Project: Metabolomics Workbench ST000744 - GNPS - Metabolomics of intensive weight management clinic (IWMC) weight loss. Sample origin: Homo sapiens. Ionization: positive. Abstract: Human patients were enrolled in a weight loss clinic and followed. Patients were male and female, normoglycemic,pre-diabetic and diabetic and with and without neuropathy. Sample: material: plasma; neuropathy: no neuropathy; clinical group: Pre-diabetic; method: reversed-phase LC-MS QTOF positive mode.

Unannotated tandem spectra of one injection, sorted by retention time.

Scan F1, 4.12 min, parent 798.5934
113.1319 | 21; 149.0225 | 141; 167.0341 | 54; 261.1490 | 33; 279.1597 | 77; 391.2860 | 1000; 408.3091 | 38; 780.5590 | 52

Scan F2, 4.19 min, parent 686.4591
149.0229 | 265; 167.0335 | 72; 205.0865 | 74; 261.1465 | 36; 279.1591 | 322; 296.1820 | 20; 391.2834 | 1000; 408.3106 | 59

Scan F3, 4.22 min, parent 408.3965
71.0872 | 33; 113.1325 | 36; 149.0234 | 1000; 167.0338 | 163; 261.1481 | 39; 279.1592 | 119; 391.2852 | 702; 408.3952 | 27

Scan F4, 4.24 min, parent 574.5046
149.0228 | 400; 205.0854 | 358; 279.1583 | 1000; 401.4107 | 38; 419.4234 | 133; 437.4366 | 308; 465.4290 | 158; 521.4510 | 53; 539.4608 | 156; 557.4742 | 390

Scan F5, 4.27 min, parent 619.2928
117.0088 | 17; 339.2431 | 9; 361.1574 | 13; 417.2188 | 16; 451.1159 | 9; 533.2220 | 17; 563.2375 | 34; 563.2510 | 11; 589.2803 | 116; 619.2983 | 1000

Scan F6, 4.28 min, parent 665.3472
119.0852 | 148; 133.0655 | 117; 235.1503 | 63; 237.1624 | 217; 279.1252 | 67; 411.1779 | 130; 429.1933 | 85; 441.1957 | 51; 545.2673 | 63; 665.3523 | 1000

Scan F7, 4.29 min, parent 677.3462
59.0617 | 73; 399.3004 | 36; 538.3862 | 21; 579.5294 | 110; 617.1826 | 247; 617.3884 | 39; 617.4261 | 47; 617.4629 | 62; 619.4114 | 32; 677.3526 | 1000

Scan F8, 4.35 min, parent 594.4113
119.0874 | 294; 279.2383 | 245; 523.4429 | 93; 541.4603 | 198; 559.4685 | 211; 559.4835 | 305; 577.3895 | 814; 577.4828 | 288; 577.5135 | 162; 594.4140 | 1000

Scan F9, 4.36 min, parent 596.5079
133.0871 | 27; 263.2404 | 22; 341.3447 | 22; 515.4876 | 50; 525.4706 | 47; 533.4924 | 33; 543.4805 | 200; 561.4876 | 389; 579.4948 | 557; 596.5123 | 1000

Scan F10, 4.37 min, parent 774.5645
184.0736 | 210; 756.5583 | 978; 774.5662 | 1000

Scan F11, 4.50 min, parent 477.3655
215.1427 | 72; 223.0501 | 119; 271.2053 | 133; 279.1150 | 204; 305.0350 | 113; 335.1766 | 428; 361.0959 | 271; 376.2894 | 63; 417.1588 | 1000; 436.3097 | 150

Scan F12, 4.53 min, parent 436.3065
149.0222 | 41; 374.2718 | 35; 376.2945 | 286; 391.2885 | 26; 419.1653 | 1000; 419.3085 | 89; 436.3100 | 631

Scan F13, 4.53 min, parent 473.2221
147.0206 | 155; 147.1174 | 38; 159.0206 | 24; 165.0309 | 67; 210.9923 | 49; 229.0027 | 67; 305.0356 | 81; 361.0977 | 173; 417.1603 | 1000; 473.2228 | 453

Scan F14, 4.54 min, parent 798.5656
149.0242 | 124; 167.0336 | 43; 184.0722 | 135; 261.1542 | 29; 279.1612 | 60; 391.2848 | 725; 408.3106 | 39; 780.5574 | 639; 798.5697 | 1000

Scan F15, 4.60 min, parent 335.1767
149.0217 | 85; 159.0857 | 60; 243.1766 | 178; 256.9602 | 81; 271.2069 | 201; 277.1295 | 60; 279.1135 | 119; 283.1472 | 65; 305.1554 | 78; 335.1783 | 1000

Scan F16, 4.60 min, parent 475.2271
147.0212 | 66; 148.0223 | 34; 306.0389 | 31; 361.0942 | 34; 362.1035 | 39; 363.1060 | 64; 417.1602 | 84; 418.1645 | 269; 419.1664 | 1000; 475.2258 | 729

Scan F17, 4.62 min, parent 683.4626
454.1326 | 31; 455.1302 | 28; 510.1883 | 86; 511.1887 | 160; 566.2531 | 65; 567.2570 | 149; 621.3087 | 38; 622.3093 | 177; 623.3193 | 1000; 683.4628 | 340

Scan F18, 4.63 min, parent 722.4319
101.1082 | 14; 102.1288 | 295; 509.1880 | 37; 565.2508 | 31; 621.3138 | 550; 722.4304 | 1000

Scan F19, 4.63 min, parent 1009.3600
345.0238 | 235; 389.0088 | 275; 621.2971 | 263; 621.3183 | 999; 622.3187 | 1000; 638.3135 | 224; 639.3254 | 427; 643.2783 | 193; 949.2059 | 390; 1009.3539 | 214

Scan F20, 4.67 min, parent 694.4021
74.0976 | 102; 579.5327 | 225; 621.3138 | 43; 622.3211 | 9; 694.4009 | 1000

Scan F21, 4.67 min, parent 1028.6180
391.2856 | 29; 509.1869 | 33; 565.2495 | 63; 621.3116 | 1000; 638.3392 | 456; 1028.6129 | 198

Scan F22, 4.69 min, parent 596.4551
151.0754 | 275; 399.3953 | 98; 417.3770 | 1000; 441.3616 | 137; 483.3818 | 70; 543.4199 | 69; 543.4819 | 184; 561.4977 | 123; 579.4629 | 57; 596.4565 | 995

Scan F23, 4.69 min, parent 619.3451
619.1819 | 156; 619.3022 | 1000; 619.4116 | 140; 619.4401 | 342; 619.4826 | 438; 619.5184 | 93

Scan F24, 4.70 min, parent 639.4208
335.1785 | 92; 336.1816 | 111; 453.1239 | 82; 454.1277 | 107; 509.1863 | 175; 510.1895 | 261; 565.2504 | 122; 566.2517 | 371; 621.3127 | 75; 622.3146 | 1000

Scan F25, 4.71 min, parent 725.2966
102.1283 | 41; 622.3139 | 49; 623.3190 | 62; 624.3173 | 151; 641.2754 | 21; 643.2926 | 1000; 684.2299 | 70; 725.2952 | 500

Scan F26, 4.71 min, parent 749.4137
87.0575 | 94; 129.1026 | 477; 184.0727 | 72; 621.2928 | 67; 621.3384 | 13; 622.3099 | 22; 643.2960 | 171; 643.3160 | 62; 689.3193 | 14; 749.4122 | 1000

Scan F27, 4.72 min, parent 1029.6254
391.2860 | 22; 509.1862 | 41; 565.2472 | 68; 566.2496 | 48; 621.3114 | 756; 622.3157 | 1000; 638.3395 | 210; 639.3443 | 278; 1029.6245 | 225

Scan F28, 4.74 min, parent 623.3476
223.0520 | 135; 224.0545 | 119; 336.1823 | 117; 337.1857 | 107; 454.1264 | 199; 455.1310 | 250; 510.1912 | 510; 511.1946 | 1000; 566.2536 | 217; 567.2581 | 865

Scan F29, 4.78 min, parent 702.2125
184.0735 | 352; 281.0535 | 99; 341.0198 | 166; 355.0710 | 304; 371.0998 | 388; 429.0889 | 301; 445.1252 | 248; 643.2944 | 523; 644.2993 | 704; 702.2192 | 1000

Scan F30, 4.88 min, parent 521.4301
59.0619 | 129; 88.1127 | 61; 102.1249 | 71; 103.1323 | 53; 417.1585 | 218; 485.3615 | 72; 503.4092 | 47; 503.4536 | 95; 504.3239 | 95; 521.4379 | 1000

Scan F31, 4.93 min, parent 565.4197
223.0500 | 193; 279.1152 | 144; 413.3266 | 601; 431.3493 | 192; 453.1244 | 166; 478.2000 | 162; 509.1894 | 1000; 547.3931 | 130; 547.5013 | 96; 547.5159 | 86

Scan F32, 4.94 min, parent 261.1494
98.9771 | 1000; 99.9787 | 194; 140.0011 | 457; 158.9931 | 67; 159.0323 | 134; 160.0083 | 34; 174.1060 | 141; 201.0183 | 38; 201.0613 | 397

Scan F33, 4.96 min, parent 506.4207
88.1123 | 777; 321.2621 | 77; 448.4181 | 68; 489.2886 | 24; 489.3335 | 83; 506.4182 | 1000

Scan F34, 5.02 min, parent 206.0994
59.0534 | 126; 88.1086 | 123; 105.9561 | 135; 119.0249 | 107; 119.0334 | 107; 149.0192 | 576; 150.0261 | 1000; 164.9568 | 211; 171.1089 | 193; 206.1030 | 47

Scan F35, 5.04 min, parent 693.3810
59.0640 | 237; 88.1117 | 219; 184.0727 | 960; 302.1447 | 487; 303.1378 | 166; 413.2699 | 675; 414.2484 | 193; 414.2702 | 1000; 415.2638 | 584; 415.2929 | 340

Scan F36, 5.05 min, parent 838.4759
184.0717 | 57; 639.4800 | 39; 697.5261 | 133; 698.5240 | 82; 698.5505 | 66; 780.5555 | 49; 780.5844 | 49; 803.5269 | 33; 820.6134 | 61; 838.4813 | 1000

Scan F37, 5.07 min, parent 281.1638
121.0314 | 43; 123.0342 | 34; 149.0223 | 611; 150.0260 | 832; 151.0282 | 1000; 206.0913 | 67; 207.0911 | 193; 281.1661 | 202

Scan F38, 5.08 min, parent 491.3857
59.0632 | 235; 100.1091 | 28; 100.1216 | 9; 101.1048 | 26; 101.1138 | 17; 165.0947 | 12; 357.2991 | 102; 473.3382 | 20; 491.3816 | 1000

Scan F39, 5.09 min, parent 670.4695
119.0852 | 134; 239.2353 | 174; 367.2943 | 44; 385.2938 | 329; 501.3549 | 180; 501.3747 | 74; 517.3489 | 24; 519.3708 | 570; 653.4470 | 1000; 670.4732 | 778

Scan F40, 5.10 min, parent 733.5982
184.0728 | 226; 675.5443 | 1000; 733.5986 | 200

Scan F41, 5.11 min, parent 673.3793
59.0621 | 356; 184.0735 | 1000; 496.3193 | 317; 615.5178 | 662; 638.5143 | 360; 656.4705 | 443; 656.4932 | 182

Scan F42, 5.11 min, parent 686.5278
149.0230 | 193; 167.0331 | 48; 184.0725 | 217; 205.0835 | 67; 279.1599 | 200; 391.2864 | 602; 514.4597 | 151; 638.4535 | 313; 675.5414 | 1000; 686.5270 | 274

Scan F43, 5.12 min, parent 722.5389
102.1265 | 42; 184.0733 | 132; 468.3619 | 42; 607.5876 | 13; 621.2933 | 36; 621.3350 | 57; 663.4568 | 20; 697.5507 | 17; 705.4971 | 21; 722.5338 | 1000

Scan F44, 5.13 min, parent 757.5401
514.4637 | 62; 638.4523 | 169; 697.5280 | 1000; 698.4747 | 29; 698.5124 | 20; 699.5260 | 22; 705.5037 | 24

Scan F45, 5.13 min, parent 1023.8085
184.0746 | 120; 519.4869 | 77; 638.4423 | 163; 638.4633 | 85; 675.5473 | 764; 697.5317 | 1000; 843.6136 | 98; 1005.6594 | 275; 1005.7010 | 71; 1023.8093 | 822

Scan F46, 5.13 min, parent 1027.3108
638.4618 | 268; 681.5379 | 126; 682.5333 | 76; 697.5308 | 1000; 698.5383 | 420; 699.5241 | 51; 967.4474 | 90; 1010.5179 | 92; 1027.3146 | 594

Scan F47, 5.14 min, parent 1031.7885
638.4609 | 28; 694.5072 | 100; 697.5201 | 36; 697.5302 | 30; 698.5408 | 6; 837.4715 | 20; 1001.4325 | 28; 1011.8329 | 21; 1013.5869 | 14; 1031.7900 | 1000

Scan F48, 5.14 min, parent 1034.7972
514.4658 | 67; 638.4590 | 189; 638.4991 | 21; 643.2881 | 40; 644.2856 | 75; 697.5297 | 1000; 698.5215 | 45; 1014.0408 | 47; 1034.8113 | 422

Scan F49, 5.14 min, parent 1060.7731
514.4635 | 74; 697.5240 | 1000; 698.5211 | 129; 998.5180 | 68; 1000.5372 | 206

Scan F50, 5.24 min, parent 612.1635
207.0335 | 169; 223.0653 | 313; 267.0049 | 125; 281.0493 | 1000; 297.0875 | 653; 299.0580 | 109; 355.0740 | 993; 373.0803 | 183; 595.1312 | 212; 612.1600 | 806

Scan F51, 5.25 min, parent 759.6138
184.0734 | 227; 701.5630 | 1000; 759.6150 | 224

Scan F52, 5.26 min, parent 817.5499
217.1597 | 93; 219.1753 | 549; 260.1649 | 42; 346.1790 | 122; 564.3462 | 523; 632.3369 | 151; 688.4011 | 218; 744.4626 | 145; 782.5163 | 244; 817.5544 | 1000

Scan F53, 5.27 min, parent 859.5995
59.0622 | 99; 313.2804 | 61; 518.4939 | 52; 599.5065 | 1000; 720.5261 | 69; 720.5534 | 41; 723.5536 | 136; 799.5317 | 388; 800.5598 | 48; 801.5997 | 175

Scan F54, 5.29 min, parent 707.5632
429.2338 | 8; 494.4992 | 17; 500.4739 | 6; 500.5047 | 5; 518.5001 | 11; 524.5051 | 101; 648.4953 | 173; 707.5710 | 1000

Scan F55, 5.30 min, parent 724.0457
146.9791 | 26; 540.4750 | 759; 541.4799 | 562; 664.4697 | 1000; 665.4742 | 882; 724.0433 | 171

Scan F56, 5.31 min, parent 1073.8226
540.4750 | 43; 664.4688 | 150; 665.4695 | 38; 723.5372 | 1000; 724.5417 | 131; 1073.8258 | 608

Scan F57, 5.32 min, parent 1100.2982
540.4738 | 53; 664.4632 | 91; 664.4875 | 83; 699.5634 | 54; 723.5339 | 481; 723.5674 | 155; 724.5269 | 169; 724.5499 | 72; 776.5165 | 80; 1100.3003 | 1000

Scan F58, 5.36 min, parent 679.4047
59.0622 | 47; 184.0728 | 112; 185.0760 | 36; 186.0770 | 16; 621.3491 | 47; 679.3959 | 1000

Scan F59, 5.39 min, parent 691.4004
184.0728 | 594; 185.0763 | 169; 186.0771 | 75; 301.1412 | 235; 413.2662 | 807; 673.5577 | 23; 691.4059 | 1000

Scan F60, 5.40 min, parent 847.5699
184.0719 | 26; 219.1736 | 49; 552.3428 | 99; 574.2615 | 28; 606.2736 | 25; 711.5428 | 36; 770.5120 | 152; 787.5251 | 164; 830.5374 | 129; 847.5634 | 1000

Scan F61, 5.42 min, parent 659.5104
262.2513 | 59; 280.2619 | 35; 500.4703 | 66; 500.4956 | 179; 518.4943 | 592; 641.4829 | 28; 641.5070 | 160; 641.5540 | 24; 642.4982 | 24; 659.5199 | 1000

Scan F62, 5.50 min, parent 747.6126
184.0733 | 375; 469.3346 | 29; 689.5591 | 1000; 747.6039 | 890

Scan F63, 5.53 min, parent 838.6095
184.0720 | 89; 753.5250 | 66; 778.5120 | 26; 780.5554 | 1000; 820.6157 | 43; 820.6513 | 29

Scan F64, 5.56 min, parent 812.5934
184.0731 | 122; 752.5229 | 23; 754.5424 | 1000; 812.5955 | 352

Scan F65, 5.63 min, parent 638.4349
88.1136 | 54; 223.0495 | 25; 271.2038 | 32; 279.1112 | 23; 335.1774 | 42; 453.1203 | 52; 509.1891 | 259; 565.2485 | 175; 621.3134 | 1000; 638.4413 | 290

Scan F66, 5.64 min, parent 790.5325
184.0743 | 140; 601.5186 | 136; 607.4717 | 52; 619.4532 | 48; 719.4702 | 117; 731.4681 | 85; 731.5464 | 152; 732.5499 | 1000; 773.5347 | 57; 778.5444 | 423

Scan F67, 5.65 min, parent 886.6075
103.0865 | 72; 516.3126 | 51; 544.5100 | 49; 769.4960 | 31; 804.5428 | 101; 826.5224 | 62; 828.6083 | 20; 842.5206 | 99; 842.5543 | 18; 886.6150 | 1000

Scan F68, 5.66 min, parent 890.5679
327.2932 | 53; 610.3194 | 70; 613.5213 | 1000; 808.5154 | 36; 828.4937 | 31; 832.5610 | 101; 832.5883 | 80; 873.5243 | 61; 873.5607 | 176; 890.5551 | 134

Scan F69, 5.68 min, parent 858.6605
59.0622 | 87; 184.0730 | 430; 262.0535 | 56; 544.3427 | 1000; 756.5606 | 128; 756.5886 | 53; 757.5595 | 698; 758.5706 | 78; 766.5795 | 390; 800.5816 | 910

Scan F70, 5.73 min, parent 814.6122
184.0728 | 112; 755.4641 | 21; 756.5565 | 1000; 814.6068 | 291

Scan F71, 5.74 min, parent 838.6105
184.0729 | 106; 780.5576 | 1000; 838.6111 | 246

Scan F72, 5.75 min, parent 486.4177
57.0717 | 56; 71.0871 | 74; 85.1020 | 75; 101.0217 | 80; 169.1970 | 49; 199.0967 | 146; 253.2887 | 324; 353.3052 | 382; 469.3901 | 1000; 486.4204 | 953

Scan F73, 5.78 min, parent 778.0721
146.9808 | 94; 184.0735 | 169; 573.4884 | 188; 595.4765 | 837; 703.5901 | 83; 719.4669 | 1000; 725.5647 | 156; 756.5529 | 93; 757.5648 | 144; 758.5558 | 76

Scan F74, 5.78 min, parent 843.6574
86.0953 | 21; 184.0728 | 114; 566.5181 | 54; 703.5621 | 42; 725.5557 | 38; 726.5706 | 25; 756.5619 | 847; 785.5938 | 150; 824.5486 | 50; 843.6581 | 1000

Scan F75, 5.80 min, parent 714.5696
184.0729 | 267; 502.4894 | 25; 542.4918 | 145; 573.4915 | 388; 666.4857 | 332; 667.4805 | 22; 685.5309 | 26; 703.5771 | 1000; 704.5686 | 28; 704.5983 | 35

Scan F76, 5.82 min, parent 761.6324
184.0726 | 220; 703.5771 | 1000; 761.6250 | 207

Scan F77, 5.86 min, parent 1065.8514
184.0734 | 126; 666.4785 | 82; 703.5784 | 1000; 704.5835 | 131; 725.5580 | 627; 726.5635 | 96; 804.5511 | 23; 1065.8539 | 393

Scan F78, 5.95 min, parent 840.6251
184.0734 | 105; 782.5741 | 1000; 840.6232 | 233

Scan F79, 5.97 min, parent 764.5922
184.0730 | 137; 337.2759 | 87; 579.5393 | 32; 623.5057 | 1000; 706.5429 | 227

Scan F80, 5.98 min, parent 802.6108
184.0721 | 158; 219.1733 | 110; 220.1777 | 44; 597.4980 | 23; 619.4699 | 286; 743.4633 | 361; 744.5559 | 1000

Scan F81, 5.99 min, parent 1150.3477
692.5029 | 69; 751.5811 | 334; 752.5794 | 225; 753.5796 | 41; 754.5502 | 50; 755.5669 | 27; 767.5530 | 88; 804.5591 | 61; 816.5620 | 45; 1150.3433 | 1000

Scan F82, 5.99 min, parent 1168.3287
692.5079 | 69; 725.5375 | 22; 751.5774 | 445; 752.5775 | 172; 753.5825 | 38; 778.5295 | 26; 804.5646 | 77; 828.5374 | 26; 828.5722 | 24; 1168.3380 | 1000

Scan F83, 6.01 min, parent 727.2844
522.5237 | 21; 544.5083 | 436; 586.4943 | 69; 668.4998 | 1000; 725.2608 | 22

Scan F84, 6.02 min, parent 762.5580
184.0699 | 374; 577.5193 | 155; 609.4916 | 60; 621.4876 | 1000; 703.4750 | 63; 704.5923 | 228; 719.4702 | 66; 732.5473 | 133; 732.5823 | 83; 754.5248 | 185

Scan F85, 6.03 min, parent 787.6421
184.0713 | 319; 185.0809 | 22; 668.5106 | 31; 727.2647 | 32; 727.5728 | 76; 728.4692 | 46; 728.5027 | 39; 729.5974 | 1000; 770.5272 | 43; 770.5814 | 29

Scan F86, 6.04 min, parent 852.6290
184.0722 | 137; 734.5688 | 32; 754.5435 | 28; 794.5768 | 1000; 834.6082 | 30; 852.6166 | 717

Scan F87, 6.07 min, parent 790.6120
184.0730 | 151; 649.5231 | 57; 732.5558 | 1000

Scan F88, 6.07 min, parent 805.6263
184.0729 | 423; 622.4889 | 26; 746.4828 | 30; 782.5723 | 28; 804.0037 | 20; 805.6207 | 1000

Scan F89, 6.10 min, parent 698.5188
119.0855 | 167; 413.3282 | 31; 547.4027 | 43; 561.3798 | 22; 681.4760 | 1000

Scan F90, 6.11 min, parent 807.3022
86.0973 | 35; 125.0000 | 89; 184.0731 | 1000; 185.0756 | 371; 496.3422 | 29; 497.3452 | 28; 805.0026 | 159

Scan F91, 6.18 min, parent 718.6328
124.9993 | 27; 184.0729 | 1000; 185.0759 | 209; 700.5859 | 52; 716.3044 | 22

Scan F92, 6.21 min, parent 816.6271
184.0731 | 112; 758.5732 | 1000; 816.6179 | 251

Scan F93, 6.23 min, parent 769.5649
184.0731 | 201; 502.3299 | 30; 575.5057 | 26; 580.5327 | 29; 597.4881 | 99; 721.4794 | 125; 758.5699 | 1000; 759.5756 | 87; 761.5824 | 26

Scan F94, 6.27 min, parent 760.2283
86.0971 | 26; 124.9996 | 61; 184.0728 | 1000; 185.0758 | 417; 186.0775 | 161; 758.1525 | 54

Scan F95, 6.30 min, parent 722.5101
184.0744 | 30; 201.1656 | 12; 279.2716 | 15; 359.2603 | 246; 361.2789 | 30; 362.2454 | 20; 364.2643 | 130; 482.2629 | 22; 581.4970 | 99; 722.5170 | 1000

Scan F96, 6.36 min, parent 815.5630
184.0740 | 68; 504.3596 | 47; 526.3311 | 25; 528.3587 | 32; 628.5436 | 19; 629.5504 | 59; 630.5539 | 264; 755.4725 | 58; 757.5695 | 25; 815.5657 | 1000

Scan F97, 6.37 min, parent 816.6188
184.0738 | 155; 631.5723 | 23; 675.5371 | 81; 758.5754 | 1000

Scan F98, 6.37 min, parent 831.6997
184.0713 | 207; 626.5240 | 62; 647.4835 | 52; 647.5115 | 113; 648.5055 | 913; 758.5620 | 43; 771.4810 | 98; 772.4999 | 1000; 773.5880 | 108

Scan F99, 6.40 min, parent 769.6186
184.0720 | 44; 579.5378 | 118; 580.5411 | 1000; 628.5309 | 56; 752.5551 | 97

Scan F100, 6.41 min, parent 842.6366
184.0733 | 104; 784.5899 | 1000; 842.6421 | 220
